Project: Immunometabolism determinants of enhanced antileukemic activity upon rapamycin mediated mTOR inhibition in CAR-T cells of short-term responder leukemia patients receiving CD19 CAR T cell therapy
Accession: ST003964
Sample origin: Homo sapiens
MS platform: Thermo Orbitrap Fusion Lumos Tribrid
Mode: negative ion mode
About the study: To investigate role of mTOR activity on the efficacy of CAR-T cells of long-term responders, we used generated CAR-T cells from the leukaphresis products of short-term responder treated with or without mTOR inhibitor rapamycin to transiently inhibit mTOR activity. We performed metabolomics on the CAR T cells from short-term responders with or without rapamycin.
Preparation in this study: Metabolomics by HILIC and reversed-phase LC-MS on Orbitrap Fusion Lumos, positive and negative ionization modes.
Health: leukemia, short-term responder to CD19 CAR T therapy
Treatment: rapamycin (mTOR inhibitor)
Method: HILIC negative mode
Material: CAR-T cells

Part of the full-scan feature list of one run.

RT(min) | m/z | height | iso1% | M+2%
2.39 | 323.9612 | 8.9e4 | - | -
2.39 | 248.5817 | 5.0e4 | - | -
2.40 | 130.9312 | 4.2e4 | - | -
2.43 | 216.8537 | 7.3e4 | - | -
2.44 | 419.2571 | 2.6e5 | 24 | -
2.44 | 134.0070 | 6.7e4 | - | -
2.45 | 116.9331 | 9.2e4 | - | -
2.45 | 185.0455 | 6.0e4 | - | -
2.47 | 248.0800 | 1.6e5 | - | -
2.48 | 118.9269 | 3.0e5 | - | -
2.48 | 432.9538 | 9.8e4 | - | -
2.48 | 116.9237 | 6.8e4 | - | -
2.48 | 150.0277 | 4.9e4 | - | -
2.49 | 750.5447 | 1.1e5 | - | -
2.49 | 142.9441 | 4.8e4 | - | -
2.50 | 287.9794 | 3.3e5 | - | -
2.50 | 131.0350 | 1.0e5 | - | -
2.50 | 225.7960 | 4.2e4 | - | -
2.51 | 111.0200 | 4.4e5 | - | -
2.51 | 86.0248 | 9.7e4 | - | -
2.52 | 287.9696 | 7.5e4 | - | -
2.52 | 255.0876 | 5.7e4 | - | -
2.52 | 381.3740 | 4.5e4 | - | -
2.53 | 192.1155 | 4.5e4 | - | -
2.54 | 391.2257 | 1.5e5 | - | -
2.54 | 114.9206 | 4.2e4 | - | -
2.55 | 221.0307 | 5.8e4 | - | -
2.55 | 270.2155 | 4.7e4 | - | -
2.58 | 751.5485 | 5.9e4 | - | -
2.59 | 187.0976 | 1.5e5 | - | -
2.59 | 208.0476 | 6.9e4 | - | -
2.59 | 159.0299 | 6.2e4 | - | -
2.59 | 288.0292 | 5.6e4 | - | -
2.60 | 145.0870 | 1.5e5 | - | -
2.61 | 146.0459 | 6.8e4 | - | -
2.63 | 243.1602 | 2.8e5 | 16 | -
2.63 | 168.9994 | 6.2e4 | - | -
2.64 | 791.5250 | 8.0e4 | - | -
2.64 | 158.0612 | 7.5e4 | - | -
2.64 | 200.1292 | 6.5e4 | - | -
2.64 | 762.5071 | 4.7e4 | - | -
2.65 | 722.5142 | 1.2e5 | - | -
2.65 | 284.9694 | 4.6e4 | - | -
2.66 | 112.9899 | 1.0e5 | - | -
2.67 | 211.0589 | 4.6e4 | - | -
2.68 | 125.0972 | 4.6e4 | - | -
2.68 | 241.0722 | 4.3e4 | - | -
2.69 | 207.0510 | 4.3e5 | 9 | -
2.69 | 183.0062 | 9.5e4 | - | -
2.69 | 150.0561 | 8.6e4 | - | -
2.69 | 298.0148 | 5.5e4 | - | -
2.69 | 793.5398 | 5.1e4 | - | -
2.69 | 135.0601 | 1.3e5 | - | -
2.69 | 150.0642 | 6.7e4 | - | -
2.69 | 723.5177 | 5.8e4 | - | -
2.69 | 314.1328 | 5.4e4 | - | -
2.69 | 356.1034 | 5.3e4 | - | -
2.69 | 765.5267 | 5.2e4 | - | -
2.70 | 147.0299 | 3.3e5 | - | -
2.70 | 144.0455 | 1.5e5 | - | -
2.71 | 168.0666 | 4.4e5 | 10 | -
2.71 | 349.1061 | 1.4e5 | - | -
2.71 | 288.0093 | 1.4e5 | 22 | -
2.71 | 116.9335 | 1.2e5 | - | -
2.71 | 745.5304 | 5.6e4 | - | -
2.71 | 373.1504 | 5.1e4 | - | -
2.72 | 149.0608 | 4.0e5 | - | -
2.72 | 173.0455 | 6.6e4 | - | -
2.72 | 351.1029 | 4.5e4 | - | -
2.73 | 313.1294 | 3.3e5 | - | -
2.74 | 102.0276 | 2.2e5 | - | -
2.74 | 227.0925 | 9.3e4 | - | -
2.74 | 376.1250 | 5.4e4 | - | -
2.74 | 255.1239 | 5.2e4 | - | -
2.74 | 97.0408 | 4.7e4 | - | -
2.75 | 288.0240 | 6.6e4 | - | -
2.75 | 94.9950 | 4.1e4 | - | -
2.76 | 158.9467 | 7.8e4 | - | -
2.77 | 120.0383 | 6.6e4 | - | -
2.78 | 269.1395 | 4.6e4 | - | -
2.80 | 743.5247 | 4.5e5 | - | -
2.80 | 266.1609 | 1.4e5 | - | -
2.81 | 120.0568 | 2.7e5 | - | -
2.81 | 288.0291 | 7.0e4 | - | -
2.82 | 738.5091 | 9.9e4 | - | -
2.82 | 121.9719 | 7.3e4 | - | -
2.82 | 144.9918 | 4.6e4 | - | -
2.83 | 101.0245 | 4.4e5 | - | -
2.83 | 765.5258 | 4.9e4 | - | -
2.83 | 94.9950 | 4.7e4 | - | -
2.83 | 257.1031 | 4.5e4 | - | -
2.84 | 131.0350 | 4.1e5 | - | -
2.84 | 118.9328 | 9.0e4 | - | -
2.84 | 789.5102 | 7.4e4 | - | -
2.84 | 768.5549 | 6.3e4 | - | -
2.84 | 88.0144 | 5.1e4 | - | -
2.84 | 715.4933 | 4.8e4 | - | -
2.84 | 315.1814 | 4.7e4 | - | -
2.84 | 278.1762 | 4.2e4 | - | -
2.86 | 299.1135 | 5.0e4 | - | -
